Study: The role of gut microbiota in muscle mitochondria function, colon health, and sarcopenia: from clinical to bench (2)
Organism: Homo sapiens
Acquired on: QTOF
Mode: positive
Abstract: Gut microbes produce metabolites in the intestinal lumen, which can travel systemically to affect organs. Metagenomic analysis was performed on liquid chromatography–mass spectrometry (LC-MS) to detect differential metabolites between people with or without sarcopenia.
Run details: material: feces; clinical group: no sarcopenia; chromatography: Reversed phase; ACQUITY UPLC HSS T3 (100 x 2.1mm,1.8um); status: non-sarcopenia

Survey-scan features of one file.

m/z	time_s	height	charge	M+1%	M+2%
517.3	540	3.0e2	-	-	-
499.3	540	2.8e2	-	-	-
184.1	541	4.1e2	-	-	-
349.3	541	4.0e2	-	-	-
159.0	541	3.2e2	-	-	-
407.3	541	4.8e2	-	-	-
460.3	542	9.0e2	-	-	-
581.3	542	4.5e2	-	-	-
401.3	543	3.3e2	-	-	-
379.3	543	6.4e2	-	-	-
597.4	544	1.8e3	1	36	-
427.4	544	1.2e3	1	29	-
419.3	544	9.2e2	-	-	-
452.3	544	6.9e2	1	48	-
468.3	544	4.9e2	-	-	-
515.4	544	4.5e2	-	-	-
429.4	544	3.5e2	-	-	-
236.2	544	1.0e3	-	-	-
411.4	544	3.7e2	-	-	-
293.2	544	3.3e2	-	-	-
333.3	545	3.9e2	-	-	-
618.4	545	3.4e2	-	-	-
364.2	545	5.4e2	-	-	-
360.1	545	4.0e2	-	-	-
448.2	545	3.8e2	-	-	-
487.4	545	2.9e2	-	-	-
619.2	546	1.1e3	1	38	-
480.3	546	3.3e2	-	-	-
87.0	546	1.7e3	-	-	-
571.3	547	2.3e3	1	30	-
593.3	547	9.9e2	1	39	-
279.2	548	9.6e2	-	-	-
425.4	548	4.6e2	-	-	-
335.2	548	3.2e2	-	-	-
313.1	548	8.8e2	-	-	-
499.3	548	4.0e2	-	-	-
432.2	549	2.1e3	1	30	-
229.1	549	2.7e2	-	-	-
527.3	549	2.9e2	-	-	-
475.3	549	2.4e2	-	-	-
295.2	550	5.4e2	-	-	-
499.3	550	5.0e2	-	-	-
163.1	550	4.6e2	-	-	-
373.3	550	4.3e2	-	-	-
301.2	550	4.1e2	-	-	-
701.4	550	2.9e2	-	-	-
185.1	550	2.2e3	-	-	-
159.0	550	3.2e2	-	-	-
425.3	551	8.8e2	1	35	-
81.0	551	3.2e2	-	-	-
358.4	552	1.2e3	-	-	-
332.3	552	9.6e2	-	-	-
502.3	553	5.6e2	-	-	-
443.4	554	2.1e3	1	28	-
457.3	554	2.1e3	1	28	-
461.3	554	4.1e2	-	-	-
383.3	555	1.4e3	-	-	-
351.2	555	1.2e3	-	-	-
423.3	555	8.8e2	-	-	-
468.3	555	5.3e2	-	-	-
333.3	555	3.1e2	-	-	-
471.3	555	2.5e2	-	-	-
389.3	555	4.8e2	-	-	-
367.3	555	4.8e2	-	-	-
529.9	555	4.8e2	-	-	-
501.4	556	2.3e3	1	27	-
477.3	556	8.2e2	-	-	-
507.4	556	3.6e2	-	-	-
459.3	556	3.4e2	-	-	-
591.4	556	3.4e2	-	-	-
95.1	556	3.2e2	-	-	-
503.3	556	1.9e3	1	34	-
529.3	556	1.2e3	1	39	-
575.4	556	7.5e2	1	49	-
359.3	556	5.7e2	-	-	-
521.3	556	5.3e2	-	-	-
475.3	556	5.1e2	-	-	-
527.3	556	4.7e2	-	-	-
519.3	556	4.4e2	-	-	-
545.3	556	4.0e2	-	-	-
573.4	556	3.7e2	-	-	-
543.3	556	3.5e2	-	-	-
555.4	556	3.5e2	-	-	-
489.4	556	3.2e2	-	-	-
531.4	557	1.0e3	-	-	-
549.4	557	6.4e2	-	-	-
547.4	557	6.0e2	-	-	-
577.4	557	5.3e2	-	-	-
557.4	557	4.1e2	-	-	-
479.3	557	4.1e2	-	-	-
311.3	557	3.8e2	-	-	-
455.3	557	3.7e2	-	-	-
483.3	557	3.5e2	-	-	-
449.3	557	3.5e2	-	-	-
329.3	557	3.3e2	-	-	-
517.4	557	3.2e2	-	-	-
501.3	557	1.1e3	-	-	-
515.3	557	3.0e2	-	-	-
356.2	558	9.6e2	-	-	-
298.3	558	5.7e2	-	-	-
